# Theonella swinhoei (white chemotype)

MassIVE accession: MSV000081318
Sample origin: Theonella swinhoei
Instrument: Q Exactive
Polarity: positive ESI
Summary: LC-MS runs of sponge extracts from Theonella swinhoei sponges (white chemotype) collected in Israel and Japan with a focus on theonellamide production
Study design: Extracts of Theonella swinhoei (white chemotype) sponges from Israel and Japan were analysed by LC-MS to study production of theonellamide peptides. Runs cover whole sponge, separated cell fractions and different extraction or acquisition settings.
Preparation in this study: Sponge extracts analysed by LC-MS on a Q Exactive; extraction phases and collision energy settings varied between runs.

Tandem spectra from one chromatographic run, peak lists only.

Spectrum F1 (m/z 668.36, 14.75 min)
149.0600 (int. 24)
151.1119 (int. 37)
153.0912 (int. 42)
167.0704 (int. 77)
169.1013 (int. 48)
173.0599 (int. 100)
175.0757 (int. 45)
177.1132 (int. 79)
179.1067 (int. 52)
195.0807 (int. 30)
197.1173 (int. 56)
219.1380 (int. 27)
225.1119 (int. 32)
239.1276 (int. 77)
241.1428 (int. 60)
255.1385 (int. 27)
293.1386 (int. 28)
295.1690 (int. 47)
323.1623 (int. 53)
359.0286 (int. 49)
379.1756 (int. 25)
413.1953 (int. 66)

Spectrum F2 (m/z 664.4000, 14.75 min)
105.0339 (int. 16)
113.0601 (int. 100)
114.0633 (int. 6)
133.0860 (int. 30)
153.0910 (int. 4)
167.0706 (int. 4)
173.0598 (int. 8)
177.1134 (int. 5)

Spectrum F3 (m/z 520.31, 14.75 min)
113.0601 (int. 100)
114.0634 (int. 6)
133.0861 (int. 34)
149.0448 (int. 5)
151.1117 (int. 8)
167.0552 (int. 7)
167.0701 (int. 10)
173.0597 (int. 9)
175.0757 (int. 5)
177.0905 (int. 4)
177.1119 (int. 7)
179.1067 (int. 12)
195.1011 (int. 8)
197.1172 (int. 30)
239.1276 (int. 18)
241.1434 (int. 22)
299.0615 (int. 22)
300.0624 (int. 7)
301.0596 (int. 4)
344.9765 (int. 6)

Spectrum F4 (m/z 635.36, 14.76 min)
133.0860 (int. 23)
149.0962 (int. 14)
151.1117 (int. 23)
167.0707 (int. 4)
169.1223 (int. 5)
173.0598 (int. 8)
177.0903 (int. 17)
177.1146 (int. 4)
179.1067 (int. 28)
180.1099 (int. 4)
193.1222 (int. 7)
195.1016 (int. 21)
197.1172 (int. 36)
198.1201 (int. 5)
225.1124 (int. 4)
239.1277 (int. 100)
240.1314 (int. 20)
241.1433 (int. 83)
242.1467 (int. 13)

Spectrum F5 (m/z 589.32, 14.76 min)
123.1170 (int. 4)
133.0860 (int. 41)
149.0961 (int. 16)
151.1117 (int. 10)
153.0908 (int. 4)
167.0704 (int. 6)
167.1066 (int. 5)
173.0597 (int. 6)
175.0756 (int. 4)
176.0938 (int. 5)
177.0901 (int. 20)
177.1145 (int. 7)
179.1067 (int. 13)
193.1221 (int. 8)
195.1016 (int. 25)
197.1170 (int. 17)
217.1220 (int. 5)
219.1378 (int. 6)
239.1276 (int. 100)
240.1312 (int. 15)
241.1435 (int. 31)
281.1748 (int. 4)

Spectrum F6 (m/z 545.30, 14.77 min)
113.0601 (int. 100)
114.0634 (int. 7)
133.0860 (int. 24)
151.1117 (int. 4)
167.0704 (int. 4)
176.0936 (int. 4)
177.0893 (int. 4)
177.1135 (int. 5)
179.1065 (int. 7)
195.1010 (int. 5)
197.1164 (int. 8)
239.1275 (int. 16)
241.1430 (int. 10)

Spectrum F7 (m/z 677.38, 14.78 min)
149.0963 (int. 5)
151.1117 (int. 22)
169.1223 (int. 6)
177.0904 (int. 7)
177.1130 (int. 4)
179.1066 (int. 33)
195.1017 (int. 6)
197.1171 (int. 41)
239.1276 (int. 36)
240.1313 (int. 6)
241.1432 (int. 100)

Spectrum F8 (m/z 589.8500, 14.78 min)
123.1172 (int. 5)
133.0861 (int. 22)
149.0962 (int. 15)
151.1118 (int. 9)
167.1068 (int. 4)
173.0601 (int. 5)
177.0905 (int. 19)
177.1143 (int. 5)
179.1068 (int. 14)
193.1222 (int. 7)
195.1017 (int. 25)
197.1172 (int. 18)
219.1378 (int. 5)
239.1277 (int. 100)
240.1313 (int. 16)
241.1436 (int. 29)

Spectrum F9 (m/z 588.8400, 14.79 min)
133.0861 (int. 26)
149.0961 (int. 12)
151.1117 (int. 4)
167.1065 (int. 4)
177.0903 (int. 20)
177.1143 (int. 5)
179.1067 (int. 6)
193.1222 (int. 7)
195.1017 (int. 25)
197.0963 (int. 5)
197.1174 (int. 9)
239.1277 (int. 100)
240.1312 (int. 14)
241.1435 (int. 13)
287.1276 (int. 4)

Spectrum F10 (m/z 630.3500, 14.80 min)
133.0861 (int. 100)
167.0704 (int. 13)
169.1012 (int. 24)
171.1171 (int. 10)
173.0597 (int. 26)
175.0756 (int. 10)
177.1125 (int. 27)
179.1065 (int. 10)
197.0961 (int. 48)
197.1167 (int. 12)
215.1066 (int. 28)
225.0914 (int. 39)
227.2003 (int. 19)
239.1274 (int. 13)
241.1217 (int. 19)
241.1437 (int. 11)
243.1011 (int. 10)
259.1326 (int. 24)
269.1170 (int. 20)
285.1112 (int. 9)
287.1274 (int. 45)
303.1597 (int. 19)

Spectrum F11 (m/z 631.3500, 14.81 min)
133.0860 (int. 66)
149.0962 (int. 13)
167.0701 (int. 8)
169.1010 (int. 15)
173.0597 (int. 12)
177.0898 (int. 15)
177.1132 (int. 17)
179.1068 (int. 7)
195.1016 (int. 21)
197.0960 (int. 30)
197.1165 (int. 9)
215.1068 (int. 16)
225.0912 (int. 25)
239.1276 (int. 100)
241.1215 (int. 14)
241.1437 (int. 8)
243.1398 (int. 7)
259.1325 (int. 15)
269.1163 (int. 13)
287.1277 (int. 25)
288.1312 (int. 8)
303.1591 (int. 11)

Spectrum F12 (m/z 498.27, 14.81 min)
105.0340 (int. 16)
106.0524 (int. 5)
113.0601 (int. 100)
114.0633 (int. 5)
133.0861 (int. 38)
167.0705 (int. 8)
169.1012 (int. 8)
171.1379 (int. 4)
173.0598 (int. 9)
177.1126 (int. 7)
197.0963 (int. 12)
199.1692 (int. 5)
215.1069 (int. 11)
225.0914 (int. 11)
227.2004 (int. 5)
239.1489 (int. 6)
241.1220 (int. 5)
259.1327 (int. 7)
269.1169 (int. 5)
287.1277 (int. 15)

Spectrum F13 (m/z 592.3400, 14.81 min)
123.1171 (int. 15)
133.0861 (int. 52)
149.0962 (int. 10)
151.1118 (int. 35)
165.0733 (int. 8)
167.0705 (int. 10)
169.1226 (int. 8)
173.0598 (int. 17)
177.0895 (int. 13)
177.1140 (int. 9)
179.1067 (int. 45)
195.1017 (int. 16)
196.1051 (int. 8)
197.1174 (int. 56)
198.1207 (int. 8)
219.1379 (int. 8)
239.1277 (int. 56)
240.1314 (int. 39)
241.1435 (int. 100)
242.1472 (int. 17)
285.0092 (int. 16)
355.0694 (int. 9)

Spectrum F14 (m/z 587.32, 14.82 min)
133.0860 (int. 25)
149.0961 (int. 13)
167.1065 (int. 5)
169.1010 (int. 4)
177.0910 (int. 20)
177.1122 (int. 5)
193.1223 (int. 6)
195.1017 (int. 24)
197.0962 (int. 10)
215.1070 (int. 6)
225.0912 (int. 8)
239.1276 (int. 100)
259.1326 (int. 5)
269.1172 (int. 4)
287.1273 (int. 9)

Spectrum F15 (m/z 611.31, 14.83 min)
133.0860 (int. 45)
151.1116 (int. 11)
167.0703 (int. 6)
169.1012 (int. 8)
173.0600 (int. 12)
177.1146 (int. 9)
179.1067 (int. 18)
197.0965 (int. 13)
197.1172 (int. 32)
198.1212 (int. 12)
215.1071 (int. 9)
219.1379 (int. 9)
225.0904 (int. 10)
239.1273 (int. 9)
241.1436 (int. 34)
242.1470 (int. 23)
259.1328 (int. 6)
281.1760 (int. 5)
285.0092 (int. 9)
287.1274 (int. 7)
355.0699 (int. 8)
611.3039 (int. 100)

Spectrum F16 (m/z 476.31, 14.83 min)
105.0339 (int. 21)
106.0523 (int. 5)
113.0601 (int. 100)
114.0633 (int. 5)
133.0860 (int. 44)
151.1118 (int. 5)
167.0701 (int. 10)
173.0596 (int. 8)
175.0755 (int. 6)
177.1124 (int. 8)
179.1066 (int. 8)
195.1018 (int. 5)
197.1171 (int. 15)
239.1276 (int. 9)
241.1430 (int. 9)

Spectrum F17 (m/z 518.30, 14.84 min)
113.0601 (int. 100)
114.0634 (int. 7)
133.0861 (int. 31)
149.0448 (int. 5)
151.1117 (int. 6)
165.0729 (int. 6)
167.0551 (int. 9)
167.0701 (int. 9)
173.0596 (int. 11)
175.0755 (int. 8)
177.0905 (int. 7)
177.1118 (int. 7)
179.1067 (int. 10)
195.1015 (int. 14)
197.1172 (int. 26)
239.1276 (int. 28)
240.1313 (int. 4)
241.1433 (int. 19)
299.0616 (int. 36)
300.0623 (int. 8)
344.9764 (int. 9)

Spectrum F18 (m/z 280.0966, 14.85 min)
57.0707 (int. 17)
90.9483 (int. 6)
113.0600 (int. 4)
118.9429 (int. 33)
136.9532 (int. 36)
149.0233 (int. 100)
150.0267 (int. 11)
160.9895 (int. 35)
179.0001 (int. 73)
180.0026 (int. 5)

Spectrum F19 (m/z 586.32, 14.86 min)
133.0861 (int. 100)
165.0727 (int. 11)
167.0706 (int. 13)
169.1012 (int. 27)
171.1171 (int. 10)
173.0597 (int. 19)
177.1125 (int. 27)
197.0962 (int. 48)
197.1169 (int. 12)
198.0998 (int. 9)
215.1069 (int. 32)
225.0914 (int. 46)
227.2005 (int. 17)
241.1217 (int. 19)
243.1017 (int. 11)
243.1386 (int. 10)
259.1329 (int. 27)
269.1167 (int. 21)
285.1111 (int. 9)
287.1277 (int. 57)
288.1307 (int. 12)
303.1588 (int. 17)

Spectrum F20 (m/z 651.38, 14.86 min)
151.1118 (int. 21)
169.1223 (int. 7)
179.1066 (int. 38)
195.1016 (int. 6)
197.1172 (int. 92)
198.1207 (int. 8)
239.1277 (int. 19)
241.1433 (int. 100)
242.1468 (int. 12)

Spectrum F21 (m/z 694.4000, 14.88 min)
151.1118 (int. 21)
169.1223 (int. 7)
179.1066 (int. 35)
197.1173 (int. 81)
239.1274 (int. 11)
241.1432 (int. 100)

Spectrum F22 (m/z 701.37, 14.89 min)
105.0340 (int. 24)
113.0601 (int. 100)
114.0634 (int. 8)
133.0861 (int. 37)
149.0961 (int. 5)
151.1117 (int. 4)
167.0704 (int. 6)
169.1013 (int. 4)
173.0598 (int. 10)
177.1124 (int. 7)
179.1067 (int. 5)
197.0965 (int. 5)
197.1174 (int. 6)
227.2006 (int. 11)
239.1277 (int. 5)
241.1421 (int. 6)
269.1536 (int. 12)
315.1591 (int. 7)
359.1853 (int. 6)
701.3722 (int. 33)

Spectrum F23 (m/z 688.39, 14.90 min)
149.0598 (int. 23)
151.1119 (int. 25)
153.0911 (int. 34)
167.0705 (int. 71)
169.1014 (int. 35)
173.0599 (int. 100)
175.0757 (int. 38)
177.1130 (int. 68)
179.1066 (int. 41)
197.0964 (int. 29)
197.1172 (int. 38)
211.1483 (int. 51)
225.1120 (int. 25)
237.1286 (int. 25)
239.1276 (int. 60)
241.1424 (int. 42)
255.1383 (int. 49)
283.1719 (int. 23)
301.1443 (int. 27)
327.1589 (int. 43)
367.2120 (int. 50)
686.5061 (int. 31)

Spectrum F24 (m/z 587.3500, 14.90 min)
133.0860 (int. 67)
149.0962 (int. 13)
153.0911 (int. 7)
167.0705 (int. 10)
169.1010 (int. 13)
173.0596 (int. 14)
177.0897 (int. 16)
177.1138 (int. 15)
179.1067 (int. 9)
193.1219 (int. 7)
195.1016 (int. 24)
197.0962 (int. 21)
197.1170 (int. 8)
215.1070 (int. 14)
219.1381 (int. 7)
225.0906 (int. 15)
239.1276 (int. 100)
241.1217 (int. 8)
259.1328 (int. 8)
269.1160 (int. 9)
285.1111 (int. 7)
287.1273 (int. 19)

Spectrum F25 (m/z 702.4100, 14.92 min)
149.0962 (int. 23)
165.1275 (int. 25)
167.0705 (int. 29)
169.1009 (int. 16)
173.0598 (int. 39)
177.1126 (int. 30)
179.1066 (int. 22)
185.0965 (int. 16)
197.0967 (int. 16)
197.1176 (int. 22)
225.1122 (int. 17)
227.2005 (int. 55)
239.1280 (int. 22)
241.1423 (int. 36)
269.1537 (int. 100)
270.1571 (int. 22)
287.1639 (int. 28)
297.1487 (int. 21)
315.1591 (int. 72)
316.1621 (int. 16)
359.1853 (int. 67)
360.1886 (int. 17)

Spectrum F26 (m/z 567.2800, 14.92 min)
133.0860 (int. 79)
151.1118 (int. 12)
153.0910 (int. 7)
163.1484 (int. 7)
167.0708 (int. 14)
169.1012 (int. 8)
173.0597 (int. 14)
177.0989 (int. 11)
177.1148 (int. 16)
179.1065 (int. 21)
191.1431 (int. 9)
197.0961 (int. 13)
197.1170 (int. 35)
198.1208 (int. 15)
209.1528 (int. 9)
219.1380 (int. 17)
237.1475 (int. 7)
239.1270 (int. 9)
241.1434 (int. 27)
242.1468 (int. 18)
281.1739 (int. 14)
567.2771 (int. 100)

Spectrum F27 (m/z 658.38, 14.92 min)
149.0960 (int. 26)
153.0909 (int. 18)
165.1273 (int. 25)
167.0704 (int. 35)
169.1011 (int. 19)
173.0597 (int. 49)
177.1131 (int. 32)
179.1065 (int. 28)
197.0960 (int. 24)
197.1170 (int. 25)
225.1118 (int. 18)
227.2003 (int. 100)
228.2041 (int. 19)
239.1272 (int. 33)
241.1419 (int. 28)
269.1532 (int. 91)
270.1570 (int. 19)
287.1635 (int. 25)
297.1489 (int. 23)
315.1589 (int. 65)
316.1629 (int. 19)
359.1851 (int. 62)

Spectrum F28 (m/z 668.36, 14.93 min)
151.1117 (int. 35)
153.0911 (int. 38)
167.0703 (int. 83)
169.1012 (int. 32)
173.0598 (int. 100)
175.0756 (int. 45)
177.1129 (int. 75)
179.1066 (int. 50)
197.1172 (int. 56)
225.1120 (int. 25)
239.1275 (int. 69)
241.1425 (int. 55)
255.1384 (int. 33)
293.1387 (int. 38)
295.1685 (int. 76)
305.1489 (int. 26)
323.1626 (int. 46)
341.1748 (int. 25)
359.0284 (int. 56)
367.2093 (int. 32)
395.1823 (int. 43)
413.1948 (int. 61)

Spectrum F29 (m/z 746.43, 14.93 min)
165.1275 (int. 25)
167.0705 (int. 20)
173.0598 (int. 31)
175.0753 (int. 13)
177.1121 (int. 22)
179.1066 (int. 14)
185.0962 (int. 14)
197.1171 (int. 13)
213.0914 (int. 10)
225.1119 (int. 11)
227.2005 (int. 18)
239.1275 (int. 16)
241.1415 (int. 17)
251.1438 (int. 10)
269.1536 (int. 100)
270.1570 (int. 21)
287.1641 (int. 26)
297.1489 (int. 22)
315.1590 (int. 66)
316.1623 (int. 15)
359.1852 (int. 72)
360.1889 (int. 17)

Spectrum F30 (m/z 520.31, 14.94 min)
113.0601 (int. 100)
114.0633 (int. 7)
133.0860 (int. 32)
149.0447 (int. 5)
151.1115 (int. 8)
167.0550 (int. 6)
167.0701 (int. 7)
173.0596 (int. 7)
175.0750 (int. 6)
177.0911 (int. 6)
177.1125 (int. 7)
179.1067 (int. 14)
195.1014 (int. 15)
197.1171 (int. 34)
198.1205 (int. 5)
239.1277 (int. 28)
240.1314 (int. 5)
241.1432 (int. 23)
299.0614 (int. 25)
300.0620 (int. 8)
301.0593 (int. 5)
344.9765 (int. 6)
